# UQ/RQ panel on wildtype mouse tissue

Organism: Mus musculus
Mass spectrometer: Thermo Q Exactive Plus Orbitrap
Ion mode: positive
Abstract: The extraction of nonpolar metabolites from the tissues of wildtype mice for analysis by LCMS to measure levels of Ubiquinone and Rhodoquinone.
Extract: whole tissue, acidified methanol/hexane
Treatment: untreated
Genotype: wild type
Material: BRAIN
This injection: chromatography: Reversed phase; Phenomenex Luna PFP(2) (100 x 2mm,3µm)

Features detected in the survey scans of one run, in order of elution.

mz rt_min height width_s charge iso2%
775.436 9.11 3.7e4 6 - -
863.487 9.11 3.6e4 20 - -
894.721 9.11 2.5e4 71 - -
833.593 9.11 3.0e4 2 - -
830.564 9.11 2.1e4 27 - -
845.507 9.12 3.3e4 13 - -
833.576 9.12 3.2e4 10 - -
819.473 9.12 2.4e4 28 - -
867.702 9.12 2.1e4 19 - -
910.704 9.12 2.0e4 9 - -
802.466 9.13 2.7e4 6 - -
635.462 9.13 2.1e4 17 - -
790.539 9.13 3.3e4 2 - -
781.597 9.14 2.0e4 2 - -
757.571 9.14 1.9e4 33 - -
835.589 9.14 3.3e4 50 - -
610.618 9.15 4.2e4 2 - -
716.556 9.15 2.2e4 134 - -
786.604 9.15 2.1e4 4 - -
879.610 9.17 2.5e4 11 - -
754.573 9.17 3.1e4 2 - -
751.534 9.17 2.0e4 5 - -
790.539 9.17 3.5e4 3 - -
753.523 9.17 3.4e4 19 - -
967.645 9.17 2.0e4 2 - -
642.506 9.18 2.0e4 1 - -
775.438 9.19 3.9e4 1 - -
767.532 9.19 2.3e4 65 - -
753.534 9.21 2.9e4 2 - -
949.556 9.21 2.2e4 2 - -
737.543 9.21 2.2e4 1 - -
751.535 9.21 2.1e4 2 - -
949.523 9.21 2.6e4 6 - -
802.487 9.21 2.0e4 1 - -
775.447 9.22 3.1e4 2 - -
786.604 9.22 2.1e4 3 - -
755.569 9.22 1.9e4 19 - -
737.554 9.23 2.2e4 11 - -
754.557 9.23 2.8e4 1 - -
917.712 9.23 2.3e4 43 - -
891.694 9.23 2.4e4 31 - -
883.683 9.24 2.0e4 8 1 -
863.511 9.25 2.8e4 2 - -
687.393 9.25 4.3e4 13 - -
920.716 9.25 2.2e4 2 - -
751.539 9.26 2.1e4 4 - -
775.572 9.26 2.1e4 9 - -
818.592 9.26 2.0e4 5 - -
751.527 9.27 2.0e4 2 - -
845.496 9.27 2.5e4 2 - -
835.580 9.28 2.8e4 2 - -
793.558 9.28 2.3e4 7 1 -
799.546 9.28 2.0e4 18 - -
802.486 9.28 2.0e4 1 - -
754.561 9.29 2.9e4 2 - -
748.542 9.29 2.6e4 5 - -
733.560 9.29 2.2e4 21 - -
790.517 9.30 3.8e4 3 - -
935.704 9.30 2.1e4 3 1 -
867.700 9.30 1.9e4 9 - -
753.531 9.31 3.6e4 3 - -
845.512 9.31 3.6e4 2 - -
949.556 9.31 2.9e4 5 - -
774.578 9.31 2.3e4 24 - -
909.696 9.31 3.3e4 80 - -
921.747 9.31 3.1e4 12 1 -
610.617 9.31 2.9e4 1 - -
632.641 9.31 2.3e4 17 - -
869.718 9.31 2.1e4 29 - -
672.534 9.32 2.0e4 1 - -
723.509 9.34 1.9e4 13 - -
802.465 9.34 2.9e4 10 - -
920.723 9.34 2.0e4 21 - -
935.730 9.34 2.0e4 2 - -
949.525 9.35 2.9e4 2 - -
933.709 9.35 2.0e4 2 - -
833.588 9.35 2.9e4 1 - -
748.554 9.35 2.3e4 6 - -
786.603 9.35 2.1e4 7 1 -
818.453 9.36 6.9e4 11 - -
863.487 9.36 3.2e4 12 - -
836.591 9.36 2.0e4 6 - -
879.611 9.36 2.1e4 7 - -
833.575 9.39 2.8e4 15 - -
821.450 9.39 2.0e4 1 - -
778.573 9.40 2.6e4 29 - -
758.597 9.40 2.2e4 47 - -
775.439 9.40 3.1e4 4 - -
687.399 9.40 2.6e4 3 - -
751.543 9.40 2.0e4 3 - -
879.603 9.41 2.0e4 5 - -
867.706 9.41 2.0e4 6 - -
790.518 9.41 4.2e4 3 - -
802.486 9.42 2.1e4 2 - -
737.556 9.42 2.4e4 1 - -
949.523 9.42 2.5e4 3 - -
819.448 9.42 2.4e4 2 - -
635.463 9.43 2.0e4 21 - -
731.423 9.43 3.3e4 4 - -
679.483 9.43 2.3e4 6 - -
790.540 9.44 3.9e4 1 - -
937.731 9.44 2.2e4 16 1 -
731.410 9.44 3.2e4 2 - -
911.715 9.45 2.7e4 24 - -
751.532 9.45 2.2e4 10 - -
897.739 9.45 2.0e4 4 - -
775.448 9.46 3.1e4 2 - -
790.518 9.46 4.6e4 3 - -
600.471 9.47 2.4e4 44 - -
658.511 9.47 2.0e4 14 - -
731.425 9.47 3.3e4 2 - -
748.552 9.47 2.3e4 2 1 -
949.553 9.47 2.2e4 3 - -
922.757 9.47 2.0e4 1 - -
793.556 9.48 1.9e4 15 - -
821.431 9.48 2.1e4 17 - -
828.553 9.49 2.8e4 158 - -
793.564 9.49 1.9e4 3 - -
614.489 9.50 2.0e4 12 1 -
818.452 9.51 5.5e4 4 - -
909.704 9.51 2.6e4 2 1 -
949.524 9.51 2.4e4 3 - -
737.556 9.52 2.1e4 7 - -
731.423 9.52 3.8e4 5 - -
687.394 9.52 3.3e4 6 1 -
863.487 9.52 3.2e4 4 - -
802.465 9.52 2.8e4 5 - -
819.472 9.52 2.5e4 14 - -
869.715 9.52 2.0e4 7 - -
748.540 9.53 2.2e4 2 - -
863.513 9.54 2.3e4 1 - -
757.455 9.56 5.3e4 9 1 -
775.438 9.56 3.5e4 4 - -
687.393 9.56 3.3e4 3 - -
909.698 9.56 2.9e4 7 - -
845.506 9.56 2.8e4 17 - -
907.678 9.56 2.8e4 26 - -
632.639 9.56 2.3e4 14 - -
775.572 9.56 2.0e4 13 - -
937.731 9.56 2.0e4 12 - -
802.465 9.56 2.8e4 7 - -
748.546 9.56 2.2e4 2 - -
753.528 9.57 3.1e4 17 - -
949.525 9.57 2.9e4 2 - -
897.745 9.57 2.3e4 16 - -
935.726 9.57 2.1e4 7 - -
649.442 9.58 2.2e4 4 - -
863.489 9.59 3.4e4 4 - -
731.412 9.59 3.1e4 1 - -
748.552 9.59 2.1e4 1 - -
845.504 9.60 2.6e4 6 1 -
731.423 9.60 3.7e4 3 - -
949.556 9.60 2.3e4 2 1 -
879.600 9.60 2.2e4 2 - -
775.436 9.61 2.9e4 2 - -
785.590 9.61 2.0e4 13 - -
610.632 9.62 4.0e4 10 - -
911.708 9.62 2.3e4 3 - -
835.590 9.62 2.8e4 7 - -
909.697 9.63 3.2e4 9 - -
775.438 9.63 3.1e4 5 1 -
863.486 9.63 3.0e4 2 - -
748.541 9.63 2.4e4 1 - -
775.567 9.63 2.1e4 3 - -
883.681 9.63 2.1e4 7 - -
679.482 9.63 2.2e4 11 - -
737.551 9.64 2.3e4 3 - -
753.526 9.64 3.0e4 2 - -
687.392 9.64 3.0e4 6 - -
949.557 9.64 2.0e4 1 - -
921.748 9.65 3.0e4 21 - -
920.725 9.65 2.2e4 17 - -
896.736 9.66 2.5e4 34 - -
748.554 9.66 2.5e4 2 - -
891.694 9.66 2.3e4 5 - -
869.717 9.66 2.1e4 6 - -
737.556 9.68 2.0e4 1 - -
731.411 9.68 2.6e4 1 - -
818.471 9.68 4.3e4 2 - -
911.715 9.69 2.4e4 3 - -
610.632 9.69 5.1e4 3 - -
616.586 9.69 4.3e4 63 - -
831.584 9.69 3.1e4 1 - -
894.720 9.69 2.6e4 9 - -
897.737 9.69 2.2e4 1 1 -
640.590 9.69 2.2e4 35 - -
920.727 9.69 1.9e4 2 - -
687.399 9.70 2.7e4 2 - -
613.336 9.70 2.4e4 1 - -
679.474 9.70 2.2e4 3 - -
608.386 9.70 2.9e4 1 - -
819.597 9.70 5.9e4 1 - -
625.392 9.70 4.5e4 1 - -
986.635 9.70 3.7e4 1 - -
649.432 9.70 2.0e4 2 - -
795.001 9.71 7.5e4 1 - -
883.007 9.71 4.0e4 1 - -
709.484 9.71 2.7e4 1 - -
760.299 9.71 7.3e4 1 1 -
724.528 9.71 7.3e4 3 1 -
787.008 9.71 6.3e4 1 - -
929.775 9.71 5.7e4 3 - -
760.357 9.71 5.2e4 1 - -
908.506 9.71 5.1e4 1 - -
902.758 9.71 4.0e4 1 - -
611.242 9.71 2.4e4 1 - -
631.553 9.71 2.1e4 1 - -
788.045 9.71 7.8e4 2 - -
826.589 9.71 7.0e4 1 - -
839.634 9.71 6.6e4 1 - -
839.958 9.71 5.5e4 1 - -
721.586 9.71 5.1e4 1 - -
738.505 9.71 5.0e4 2 - -
699.533 9.71 4.6e4 3 - -
963.408 9.71 6.3e4 1 - -
924.500 9.71 6.2e4 1 - -
862.987 9.71 5.7e4 1 - -
765.239 9.71 5.1e4 1 - -
761.973 9.71 3.0e4 2 - -
934.440 9.72 7.1e4 1 - -
834.965 9.72 6.9e4 1 - -
918.468 9.72 6.9e4 1 - -
996.405 9.72 6.6e4 2 - -
786.028 9.72 5.5e4 2 - -
610.740 9.72 4.3e4 3 - -
631.562 9.72 3.5e4 2 - -
631.777 9.72 3.2e4 2 - -
872.997 9.72 7.7e4 1 - -
852.971 9.72 7.7e4 1 - -
953.436 9.72 6.5e4 1 - -
899.968 9.72 4.5e4 0 - -
770.022 9.72 2.8e4 1 - -
640.579 9.72 2.2e4 1 - -
785.476 9.72 6.8e4 1 - -
775.500 9.72 6.0e4 1 - -
914.966 9.72 4.6e4 1 - -
833.459 9.72 7.8e4 1 - -
760.808 9.72 6.5e4 1 - -
915.953 9.72 6.3e4 2 - -
887.993 9.72 5.3e4 1 - -
997.399 9.72 4.8e4 2 - -
936.944 9.72 4.7e4 0 - -
730.216 9.72 2.7e4 2 - -
873.992 9.72 7.8e4 1 - -
912.465 9.72 7.0e4 2 - -
903.942 9.72 6.2e4 1 - -
779.019 9.72 5.6e4 3 1 -
962.412 9.72 5.5e4 2 - -
901.972 9.72 5.0e4 1 - -
702.193 9.72 4.5e4 2 1 -
619.303 9.72 4.2e4 2 - -
767.027 9.72 3.8e4 1 - -
816.999 9.73 6.6e4 1 - -
783.033 9.73 6.5e4 3 - -
835.975 9.73 6.4e4 2 - -
916.960 9.73 6.3e4 2 - -
964.421 9.73 5.8e4 1 - -
982.411 9.73 5.7e4 2 - -
900.972 9.73 5.1e4 1 - -
921.965 9.73 4.5e4 1 - -
743.574 9.73 3.6e4 2 - -
635.654 9.73 2.0e4 1 - -
876.992 9.73 7.4e4 1 - -
916.944 9.73 7.2e4 1 2 -
934.938 9.73 6.8e4 1 - -
957.428 9.73 6.5e4 1 - -
927.943 9.73 6.2e4 2 2 -
976.413 9.73 5.1e4 3 - -
628.529 9.73 4.0e4 1 - -
774.039 9.73 7.5e4 2 - -
980.390 9.73 7.2e4 1 - -
885.985 9.73 7.1e4 3 - -
923.956 9.73 6.9e4 3 1 -
913.941 9.73 6.7e4 1 - -
795.017 9.73 6.7e4 1 - -
937.946 9.73 5.6e4 1 - -
995.418 9.73 5.1e4 2 - -
761.037 9.73 4.7e4 2 - -
769.027 9.73 3.9e4 2 - -
760.049 9.73 2.5e4 2 - -
969.370 9.73 7.9e4 2 - -
939.424 9.73 7.2e4 2 - -
891.980 9.73 7.1e4 2 - -
919.956 9.73 6.9e4 2 - -
984.420 9.73 6.5e4 2 1 -
983.406 9.73 6.5e4 1 - -
902.955 9.73 6.1e4 2 - -
993.401 9.73 5.5e4 2 - -
973.414 9.73 4.9e4 1 - -
930.954 9.73 6.5e4 1 - -
935.947 9.73 6.1e4 1 - -
773.039 9.73 4.4e4 2 - -
942.935 9.73 4.1e4 2 - -
700.540 9.73 3.8e4 3 - -
639.569 9.73 3.2e4 3 - -
765.991 9.73 2.4e4 1 - -
907.961 9.74 7.3e4 2 - -
836.982 9.74 6.8e4 2 - -
908.935 9.74 6.2e4 1 - -
929.440 9.74 6.1e4 2 2 -
932.944 9.74 5.3e4 2 2 -
975.415 9.74 4.7e4 1 - -
965.422 9.74 4.6e4 1 - -
998.405 9.74 4.2e4 1 - -
949.943 9.74 4.2e4 1 - -
771.020 9.74 3.2e4 1 - -
657.576 9.74 3.0e4 2 - -
611.539 9.74 2.8e4 3 - -
909.942 9.74 7.3e4 1 - -
928.957 9.74 5.7e4 1 - -
626.201 9.74 5.6e4 3 - -
966.422 9.74 5.3e4 2 - -
628.197 9.74 5.2e4 1 3 -
992.415 9.74 5.0e4 1 - -
618.291 9.74 4.1e4 2 2 -
606.247 9.74 4.0e4 1 - -
767.039 9.74 3.0e4 2 - -
896.985 9.74 6.2e4 1 - -
759.434 9.74 6.1e4 4 - -
902.965 9.74 6.0e4 1 - -
979.409 9.74 5.6e4 2 - -
961.417 9.74 5.1e4 1 - -
629.549 9.74 2.9e4 3 - -
912.958 9.74 7.8e4 3 - -
813.041 9.74 7.3e4 1 - -
921.494 9.74 7.2e4 1 - -
918.970 9.74 7.2e4 2 - -
888.994 9.74 6.9e4 1 - -
925.451 9.74 6.9e4 1 2 -
886.984 9.74 6.6e4 2 - -
897.982 9.74 6.2e4 2 - -
904.955 9.74 5.3e4 2 - -
821.953 9.74 4.6e4 1 - -
819.005 9.74 5.8e4 2 - -
617.791 9.74 2.8e4 2 - -
812.019 9.75 5.9e4 2 - -
871.980 9.75 4.4e4 1 - -
862.986 9.75 4.4e4 1 - -
619.187 9.75 4.3e4 2 - -
723.511 9.75 2.8e4 4 - -
620.181 9.75 2.0e4 2 - -
870.466 9.76 7.8e4 2 - -
854.985 9.76 5.9e4 1 - -
826.024 9.76 4.1e4 2 - -
708.534 9.76 2.4e4 1 - -
745.576 9.76 6.5e4 3 - -
918.466 9.76 3.7e4 2 - -
785.016 9.76 3.3e4 1 - -
829.998 9.76 5.3e4 2 - -
722.513 9.76 3.8e4 7 - -
877.984 9.76 3.8e4 2 - -
917.442 9.76 4.5e4 2 - -
600.501 9.76 3.3e4 1 - -
858.986 9.76 3.2e4 1 - -
775.029 9.76 2.5e4 2 - -
890.658 9.77 6.1e4 1 - -
819.020 9.77 3.5e4 3 - -
888.990 9.77 3.0e4 1 - -
806.013 9.77 4.7e4 2 - -
863.984 9.77 4.3e4 1 - -
800.529 9.77 4.2e4 1 2 -
666.364 9.77 2.9e4 3 - -
769.021 9.77 2.5e4 2 - -
610.335 9.77 5.5e4 6 - -
722.503 9.77 4.5e4 1 - -
833.008 9.77 4.3e4 1 1 -
905.482 9.77 4.2e4 1 - -
802.032 9.77 3.9e4 1 - -
830.556 9.77 3.6e4 1 - -
910.497 9.77 4.5e4 1 - -
932.488 9.77 4.2e4 2 - -
908.508 9.77 3.8e4 1 - -
907.490 9.77 3.0e4 1 - -
934.506 9.77 2.9e4 1 - -
816.029 9.77 2.7e4 1 - -
945.488 9.77 3.8e4 1 - -
852.995 9.77 3.4e4 2 - -
844.480 9.78 5.3e4 2 - -
804.032 9.78 3.5e4 3 - -
708.538 9.78 2.8e4 11 - -
861.988 9.78 2.7e4 1 - -
846.979 9.78 2.4e4 1 - -
849.483 9.78 6.3e4 2 - -
841.010 9.78 4.1e4 2 - -
813.029 9.78 3.4e4 3 - -
853.997 9.78 2.8e4 1 - -
812.027 9.78 2.4e4 1 - -
636.355 9.78 2.4e4 4 - -
771.590 9.78 5.2e4 4 - -
871.493 9.78 2.9e4 2 - -
886.544 9.79 5.0e4 4 - -
845.489 9.79 4.7e4 1 - -
843.010 9.79 3.0e4 1 - -
811.023 9.79 2.7e4 1 - -
909.534 9.79 3.8e4 1 - -
822.594 9.79 3.8e4 4 - -
791.026 9.79 3.2e4 2 - -
805.567 9.79 7.3e4 1 - -
818.033 9.79 3.8e4 2 - -
863.997 9.79 3.4e4 1 - -
